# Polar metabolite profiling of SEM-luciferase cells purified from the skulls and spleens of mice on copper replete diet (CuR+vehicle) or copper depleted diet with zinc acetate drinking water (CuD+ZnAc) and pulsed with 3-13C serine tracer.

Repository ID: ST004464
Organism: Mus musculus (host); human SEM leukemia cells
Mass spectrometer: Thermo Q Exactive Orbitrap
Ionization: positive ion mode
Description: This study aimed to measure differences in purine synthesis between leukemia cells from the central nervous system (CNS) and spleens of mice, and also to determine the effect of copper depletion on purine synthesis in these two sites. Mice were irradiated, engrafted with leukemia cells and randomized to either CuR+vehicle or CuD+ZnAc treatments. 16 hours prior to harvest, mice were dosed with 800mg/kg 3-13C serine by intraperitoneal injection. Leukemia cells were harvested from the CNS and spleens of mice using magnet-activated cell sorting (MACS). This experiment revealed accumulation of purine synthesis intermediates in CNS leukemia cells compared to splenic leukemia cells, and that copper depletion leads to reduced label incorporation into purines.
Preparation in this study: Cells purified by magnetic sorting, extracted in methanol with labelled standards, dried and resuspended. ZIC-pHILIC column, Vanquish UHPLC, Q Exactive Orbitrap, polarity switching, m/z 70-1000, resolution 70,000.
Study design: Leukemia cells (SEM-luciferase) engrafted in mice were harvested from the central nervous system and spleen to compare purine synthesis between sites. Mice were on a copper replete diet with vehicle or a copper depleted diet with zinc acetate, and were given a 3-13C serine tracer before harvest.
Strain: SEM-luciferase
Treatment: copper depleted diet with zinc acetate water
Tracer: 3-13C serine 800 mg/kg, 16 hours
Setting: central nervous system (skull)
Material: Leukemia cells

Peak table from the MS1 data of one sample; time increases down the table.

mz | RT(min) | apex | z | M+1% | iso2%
419.091 | 9.44 | 1.1e5 | - | - | -
128.034 | 9.46 | 2.0e5 | - | - | -
353.091 | 9.46 | 1.8e5 | - | - | -
237.031 | 9.46 | 1.5e5 | - | - | -
423.070 | 9.46 | 1.3e5 | - | - | -
202.070 | 9.46 | 1.2e5 | - | - | -
324.045 | 9.48 | 2.9e5 | - | - | -
205.189 | 9.48 | 1.9e5 | - | - | -
208.168 | 9.48 | 1.4e5 | - | - | -
429.363 | 9.48 | 1.3e5 | - | - | -
353.308 | 9.48 | 1.2e5 | - | - | -
159.028 | 9.48 | 1.2e5 | - | - | -
319.063 | 9.50 | 5.3e5 | - | - | -
277.093 | 9.50 | 5.2e5 | - | - | -
615.121 | 9.50 | 5.0e5 | - | - | -
424.066 | 9.50 | 4.6e5 | - | - | -
340.071 | 9.50 | 4.3e5 | - | - | -
324.079 | 9.50 | 4.2e5 | - | - | -
253.061 | 9.50 | 4.2e5 | - | - | -
350.056 | 9.50 | 3.9e5 | - | - | -
365.063 | 9.50 | 3.5e5 | - | - | -
256.024 | 9.50 | 3.2e5 | - | - | -
844.407 | 9.50 | 3.0e5 | - | - | -
260.069 | 9.50 | 2.9e5 | - | - | -
304.054 | 9.50 | 2.4e5 | - | - | -
239.062 | 9.50 | 2.0e5 | - | - | -
134.117 | 9.50 | 2.0e5 | - | - | -
193.053 | 9.50 | 2.0e5 | - | - | -
339.087 | 9.50 | 1.8e5 | - | - | -
276.109 | 9.50 | 1.8e5 | - | - | -
242.061 | 9.50 | 1.7e5 | - | - | -
150.127 | 9.50 | 1.5e5 | - | - | -
350.289 | 9.50 | 1.4e5 | - | - | -
322.063 | 9.52 | 5.7e5 | - | - | -
319.050 | 9.52 | 4.1e5 | - | - | -
232.077 | 9.52 | 4.0e5 | - | - | -
245.036 | 9.52 | 4.0e5 | - | - | -
112.086 | 9.52 | 2.0e5 | - | - | -
164.102 | 9.52 | 1.7e5 | - | - | -
194.065 | 9.52 | 1.5e5 | - | - | -
233.061 | 9.52 | 1.4e5 | - | - | -
157.060 | 9.52 | 1.3e5 | - | - | -
188.127 | 9.52 | 1.2e5 | - | - | -
332.047 | 9.52 | 1.2e5 | - | - | -
514.088 | 9.52 | 1.0e5 | - | - | -
210.074 | 9.56 | 1.4e5 | - | - | -
157.079 | 9.56 | 1.2e5 | - | - | -
194.084 | 9.56 | 1.1e5 | - | - | -
461.181 | 9.56 | 9.9e4 | - | - | -
230.170 | 9.56 | 9.8e4 | - | - | -
249.039 | 9.58 | 5.5e5 | - | - | -
749.076 | 9.58 | 3.9e5 | - | - | -
214.030 | 9.58 | 1.7e5 | - | - | -
752.484 | 9.58 | 1.3e5 | - | - | -
289.239 | 9.58 | 1.1e5 | - | - | -
569.022 | 9.60 | 4.2e5 | - | - | -
184.065 | 9.60 | 4.0e5 | - | - | -
484.077 | 9.60 | 3.3e5 | - | - | -
356.006 | 9.60 | 2.5e5 | - | - | -
89.107 | 9.60 | 2.1e5 | - | - | -
411.355 | 9.60 | 1.6e5 | - | - | -
757.057 | 9.60 | 1.5e5 | - | - | -
368.297 | 9.60 | 1.5e5 | - | - | -
590.990 | 9.60 | 1.3e5 | - | - | -
386.143 | 9.60 | 1.3e5 | - | - | -
736.510 | 9.60 | 9.1e4 | - | - | -
142.020 | 9.61 | 3.0e5 | - | - | -
325.078 | 9.61 | 2.3e5 | - | - | -
142.031 | 9.61 | 2.2e5 | - | - | -
377.998 | 9.61 | 1.5e5 | - | - | -
136.112 | 9.61 | 1.2e5 | - | - | -
380.318 | 9.61 | 1.0e5 | - | - | -
420.296 | 9.61 | 9.3e4 | - | - | -
342.996 | 9.63 | 2.7e5 | - | - | -
146.164 | 9.65 | 6.1e5 | - | - | -
446.021 | 9.65 | 4.2e5 | - | - | -
631.059 | 9.65 | 3.4e5 | - | - | -
220.000 | 9.65 | 3.1e5 | - | - | -
512.023 | 9.65 | 2.9e5 | - | - | -
565.050 | 9.65 | 2.6e5 | - | - | -
442.338 | 9.65 | 1.8e5 | - | - | -
204.048 | 9.65 | 1.6e5 | - | - | -
143.023 | 9.65 | 1.5e5 | - | - | -
130.086 | 9.65 | 9.9e4 | - | - | -
143.039 | 9.67 | 1.3e5 | - | - | -
95.060 | 9.67 | 9.4e4 | - | - | -
247.050 | 9.67 | 8.9e4 | - | - | -
120.966 | 9.69 | 5.3e5 | - | - | -
188.175 | 9.69 | 3.1e5 | - | - | -
142.021 | 9.69 | 2.1e5 | - | - | -
161.992 | 9.69 | 1.4e5 | - | - | -
248.071 | 9.69 | 1.2e5 | - | - | -
470.977 | 9.69 | 1.1e5 | - | - | -
267.076 | 9.69 | 1.0e5 | - | - | -
210.183 | 9.69 | 1.0e5 | - | - | -
201.963 | 9.69 | 9.0e4 | - | - | -
412.367 | 9.71 | 5.9e5 | - | - | -
410.352 | 9.71 | 5.9e5 | - | - | -
231.007 | 9.71 | 5.4e5 | - | - | -
458.281 | 9.71 | 3.2e5 | - | - | -
461.332 | 9.71 | 2.6e5 | - | - | -
179.981 | 9.71 | 2.5e5 | - | - | -
350.310 | 9.71 | 2.5e5 | - | - | -
246.043 | 9.71 | 2.4e5 | - | - | -
533.354 | 9.71 | 2.0e5 | - | - | -
209.001 | 9.71 | 2.0e5 | - | - | -
353.308 | 9.71 | 1.5e5 | - | - | -
489.332 | 9.71 | 1.5e5 | - | - | -
473.235 | 9.71 | 1.3e5 | - | - | -
306.019 | 9.71 | 1.2e5 | - | - | -
356.151 | 9.71 | 9.2e4 | - | - | -
358.081 | 9.73 | 5.3e5 | - | - | -
326.995 | 9.73 | 3.0e5 | - | - | -
270.140 | 9.73 | 2.9e5 | - | - | -
205.020 | 9.73 | 1.9e5 | - | - | -
168.157 | 9.73 | 1.8e5 | - | - | -
124.039 | 9.73 | 1.1e5 | - | - | -
170.092 | 9.73 | 1.0e5 | - | - | -
257.071 | 9.73 | 1.0e5 | - | - | -
124.112 | 9.73 | 7.4e4 | - | - | -
393.990 | 9.75 | 1.9e5 | - | - | -
433.070 | 9.75 | 9.2e4 | - | - | -
303.071 | 9.75 | 8.9e4 | - | - | -
221.074 | 9.77 | 1.7e5 | - | - | -
154.044 | 9.77 | 9.3e4 | - | - | -
597.966 | 9.79 | 2.8e5 | - | - | -
118.090 | 9.79 | 1.1e5 | - | - | -
519.227 | 9.79 | 9.1e4 | - | - | -
303.057 | 9.79 | 9.0e4 | - | - | -
382.323 | 9.79 | 8.6e4 | - | - | -
477.339 | 9.79 | 7.6e4 | - | - | -
185.989 | 9.81 | 4.4e5 | - | - | -
262.096 | 9.81 | 1.7e5 | - | - | -
332.047 | 9.83 | 1.1e5 | - | - | -
120.044 | 9.83 | 1.0e5 | - | - | -
102.091 | 9.83 | 9.2e4 | - | - | -
466.067 | 9.85 | 1.4e5 | - | - | -
143.081 | 9.85 | 9.3e4 | - | - | -
222.146 | 9.85 | 8.8e4 | - | - | -
178.049 | 9.85 | 7.5e4 | - | - | -
73.076 | 9.86 | 2.0e5 | - | - | -
283.957 | 9.86 | 1.8e5 | - | - | -
283.166 | 9.86 | 1.7e5 | - | - | -
335.083 | 9.86 | 1.5e5 | - | - | -
403.096 | 9.86 | 1.3e5 | - | - | -
308.058 | 9.86 | 1.1e5 | - | - | -
422.956 | 9.86 | 1.1e5 | - | - | -
845.411 | 9.86 | 1.1e5 | - | - | -
789.589 | 9.86 | 1.1e5 | - | - | -
598.969 | 9.86 | 8.0e4 | - | - | -
263.116 | 9.88 | 4.6e5 | - | - | -
465.049 | 9.88 | 1.7e5 | - | - | -
271.037 | 9.88 | 1.5e5 | - | - | -
321.938 | 9.88 | 1.2e5 | - | - | -
444.109 | 9.88 | 8.9e4 | - | - | -
211.022 | 9.90 | 8.5e4 | - | - | -
343.243 | 9.90 | 7.5e4 | - | - | -
300.972 | 9.92 | 2.0e5 | - | - | -
357.917 | 9.92 | 1.0e5 | - | - | -
104.110 | 9.92 | 1.0e5 | - | - | -
299.150 | 9.92 | 9.2e4 | - | - | -
205.002 | 9.92 | 8.9e4 | - | - | -
140.070 | 9.92 | 8.5e4 | - | - | -
127.050 | 9.92 | 8.3e4 | - | - | -
203.006 | 9.94 | 5.9e5 | - | - | -
357.039 | 9.94 | 1.5e5 | - | - | -
295.091 | 9.94 | 1.3e5 | - | - | -
279.062 | 9.94 | 1.3e5 | - | - | -
150.127 | 9.94 | 1.2e5 | - | - | -
244.027 | 9.94 | 1.2e5 | - | - | -
401.896 | 9.94 | 1.2e5 | - | - | -
172.096 | 9.94 | 1.1e5 | - | - | -
391.068 | 9.94 | 1.1e5 | - | - | -
299.958 | 9.94 | 1.1e5 | - | - | -
413.984 | 9.94 | 1.0e5 | - | - | -
393.271 | 9.94 | 7.4e4 | - | - | -
142.947 | 9.96 | 5.8e5 | - | - | -
221.014 | 9.96 | 1.9e5 | - | - | -
146.081 | 9.96 | 1.1e5 | - | - | -
290.231 | 9.96 | 1.1e5 | - | - | -
118.081 | 9.96 | 7.6e4 | - | - | -
262.899 | 9.98 | 1.3e5 | - | - | -
750.375 | 9.98 | 1.2e5 | - | - | -
142.049 | 9.98 | 1.1e5 | - | - | -
104.110 | 9.98 | 1.1e5 | - | - | -
104.103 | 9.98 | 9.3e4 | - | - | -
314.096 | 9.98 | 9.2e4 | - | - | -
146.044 | 9.98 | 8.5e4 | - | - | -
416.326 | 9.98 | 8.4e4 | - | - | -
708.481 | 10.00 | 2.4e5 | - | - | -
482.085 | 10.00 | 1.1e5 | - | - | -
234.144 | 10.00 | 9.9e4 | - | - | -
338.062 | 10.02 | 2.0e5 | - | - | -
650.434 | 10.02 | 1.2e5 | - | - | -
419.091 | 10.02 | 1.0e5 | - | - | -
165.113 | 10.02 | 1.0e5 | - | - | -
421.313 | 10.02 | 9.6e4 | - | - | -
240.191 | 10.02 | 7.9e4 | - | - | -
519.227 | 10.02 | 7.5e4 | - | - | -
227.172 | 10.04 | 9.0e4 | - | - | -
